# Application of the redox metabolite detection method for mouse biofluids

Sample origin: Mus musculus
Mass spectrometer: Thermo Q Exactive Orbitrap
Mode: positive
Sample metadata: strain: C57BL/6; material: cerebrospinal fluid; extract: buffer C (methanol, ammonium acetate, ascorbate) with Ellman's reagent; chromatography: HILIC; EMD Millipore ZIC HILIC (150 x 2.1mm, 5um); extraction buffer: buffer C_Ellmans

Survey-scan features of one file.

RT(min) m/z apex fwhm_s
10.03 175.112 2.4e4 39
10.03 218.113 2.2e4 10
10.03 139.075 1.8e4 15
10.07 342.043 3.7e4 18
10.07 126.102 2.9e4 27
10.07 661.030 2.8e4 13
10.07 168.138 2.4e4 12
10.10 256.030 6.9e4 36
10.10 337.087 4.6e4 24
10.10 423.007 4.3e4 25
10.10 232.092 4.0e4 13
10.10 110.071 3.9e4 29
10.10 208.045 3.4e4 71
10.10 627.032 2.9e4 19
10.10 220.177 2.8e4 17
10.10 319.077 2.6e4 11
10.10 329.061 2.5e4 13
10.14 216.014 1.2e5 13
10.14 234.025 1.2e5 13
10.14 298.100 9.7e4 13
10.14 224.076 8.9e4 20
10.14 235.056 8.4e4 37
10.14 215.016 5.7e4 20
10.14 253.102 4.7e4 27
10.14 274.040 4.0e4 17
10.14 465.033 3.2e4 13
10.14 327.077 3.0e4 35
10.14 109.101 2.8e4 14
10.14 280.104 2.6e4 17
10.14 363.040 2.4e4 9
10.14 394.352 2.3e4 17
10.14 183.101 2.3e4 36
10.14 142.086 2.2e4 11
10.14 228.071 2.1e4 13
10.14 428.083 2.1e4 15
10.14 118.086 1.8e4 9
10.18 120.065 1.4e5 22
10.18 132.077 1.3e5 15
10.18 469.017 1.2e5 39
10.18 441.018 8.8e4 26
10.18 193.008 7.5e4 55
10.18 385.022 7.2e4 31
10.18 367.012 7.1e4 36
10.18 459.029 6.7e4 22
10.18 481.011 6.7e4 20
10.18 205.082 6.5e4 13
10.18 401.000 6.5e4 31
10.18 337.000 6.1e4 26
10.18 256.102 5.9e4 15
10.18 114.066 3.0e4 13
10.18 677.007 2.8e4 28
10.18 245.113 2.8e4 11
10.18 447.022 2.8e4 23
10.18 190.050 2.7e4 20
10.18 414.977 2.5e4 23
10.18 303.082 2.4e4 11
10.18 580.321 2.1e4 13
10.18 79.021 1.9e4 9
10.21 112.039 6.5e4 26
10.21 463.000 6.1e4 29
10.21 270.982 5.8e4 34
10.21 176.066 5.3e4 11
10.21 211.019 4.4e4 42
10.21 379.018 3.5e4 20
10.21 342.997 3.1e4 22
10.21 111.117 2.0e4 13
10.25 275.087 9.5e4 17
10.25 231.011 6.6e4 17
10.25 228.018 5.4e4 29
10.25 451.119 4.8e4 15
10.25 332.045 3.7e4 32
10.25 188.053 2.6e4 9
10.28 144.987 1.2e5 53
10.28 231.097 1.1e5 13
10.28 251.033 7.7e4 40
10.28 414.005 6.8e4 15
10.28 209.003 5.2e4 18
10.28 278.086 4.7e4 53
10.28 254.087 4.7e4 15
10.28 358.980 4.4e4 64
10.28 487.028 3.9e4 23
10.28 262.103 3.9e4 13
10.28 612.181 3.5e4 53
10.28 344.058 3.2e4 17
10.28 661.030 3.1e4 11
10.28 223.063 3.0e4 144
10.28 468.389 2.9e4 9
10.28 444.989 2.8e4 45
10.28 190.972 2.8e4 55
10.28 169.133 2.6e4 20
10.28 488.357 2.6e4 17
10.28 241.154 2.4e4 11
10.28 139.075 2.2e4 11
10.28 366.066 2.2e4 13
10.28 246.001 2.2e4 20
10.28 203.183 2.2e4 33
10.28 169.086 2.2e4 9
10.32 288.032 4.9e4 20
10.32 297.057 4.7e4 28
10.32 167.081 4.3e4 174
10.32 210.007 3.5e4 30
10.32 253.066 3.4e4 39
10.32 615.227 3.3e4 13
10.32 241.031 3.0e4 13
10.32 272.007 2.8e4 47
10.32 312.167 2.7e4 24
10.32 252.972 2.7e4 15
10.32 600.518 2.6e4 13
10.32 156.138 2.6e4 42
10.32 365.068 2.6e4 15
10.32 407.016 2.6e4 18
10.32 90.091 2.4e4 15
10.36 269.044 3.8e4 50
10.36 142.123 3.6e4 119
10.36 185.092 3.1e4 31
10.36 683.024 2.8e4 22
10.36 573.490 2.7e4 15
10.39 271.027 9.2e4 15
10.39 235.092 7.9e4 11
10.39 349.087 3.2e4 26
10.39 602.019 3.1e4 15
10.39 664.461 2.9e4 28
10.39 237.196 2.8e4 26
10.39 361.365 2.7e4 11
10.39 445.119 2.6e4 31
10.39 488.300 2.0e4 11
10.43 181.008 2.3e4 13
10.47 299.121 6.6e4 13
10.47 204.050 2.7e4 15
10.47 436.991 2.5e4 9
10.47 685.201 2.5e4 42
10.47 128.071 2.4e4 28
10.47 186.185 2.4e4 57
10.47 127.075 2.3e4 35
10.47 332.005 2.2e4 11
10.47 293.989 2.1e4 13
10.50 368.082 1.2e5 26
10.50 196.980 5.9e4 18
10.50 278.012 3.1e4 13
10.50 464.143 2.5e4 22
10.50 189.148 2.4e4 22
10.50 327.252 2.4e4 20
10.50 181.122 2.0e4 20
10.54 150.998 9.4e4 18
10.54 412.046 7.3e4 24
10.54 222.982 5.2e4 18
10.54 293.084 3.5e4 15
10.54 139.075 2.7e4 9
10.54 169.086 2.0e4 18
10.54 183.149 2.0e4 13
10.54 115.123 1.9e4 22
10.54 247.226 1.9e4 9
10.58 139.018 1.1e5 44
10.58 164.008 6.3e4 15
10.58 391.034 4.9e4 13
10.58 221.003 3.2e4 22
10.58 138.055 3.0e4 88
10.58 125.038 3.0e4 37
10.58 251.047 2.2e4 24
10.58 225.196 2.2e4 31
10.58 123.080 2.1e4 15
10.58 172.097 1.9e4 22
10.58 203.143 1.9e4 13
10.61 142.026 1.1e5 15
10.61 346.087 4.9e4 15
10.61 185.990 4.6e4 11
10.61 185.154 2.8e4 61
10.61 193.122 2.3e4 33
10.61 314.050 1.9e4 13
10.61 569.009 1.9e4 24
10.65 347.071 1.3e5 15
10.65 164.930 9.8e4 18
10.65 220.925 6.4e4 18
10.65 203.007 5.4e4 46
10.65 438.378 2.8e4 24
10.65 294.227 2.7e4 33
10.65 415.211 2.5e4 31
10.65 131.085 2.3e4 46
10.65 141.139 2.2e4 15
10.65 198.112 1.8e4 13
10.69 262.906 9.1e4 13
10.69 218.984 6.6e4 18
10.69 300.891 5.3e4 20
10.69 335.073 5.0e4 13
10.69 437.345 3.0e4 24
10.69 179.064 2.9e4 85
10.69 186.149 2.6e4 24
10.69 169.133 2.6e4 9
10.69 380.857 2.6e4 11
10.69 408.272 2.5e4 22
10.69 127.112 2.1e4 26
10.69 297.916 2.1e4 9
10.69 178.123 2.0e4 37
10.72 348.055 4.0e4 20
10.72 276.155 3.6e4 13
10.72 102.091 2.7e4 28
10.72 405.075 2.6e4 42
10.72 190.050 2.4e4 15
10.72 111.117 2.3e4 11
10.72 464.143 2.2e4 9
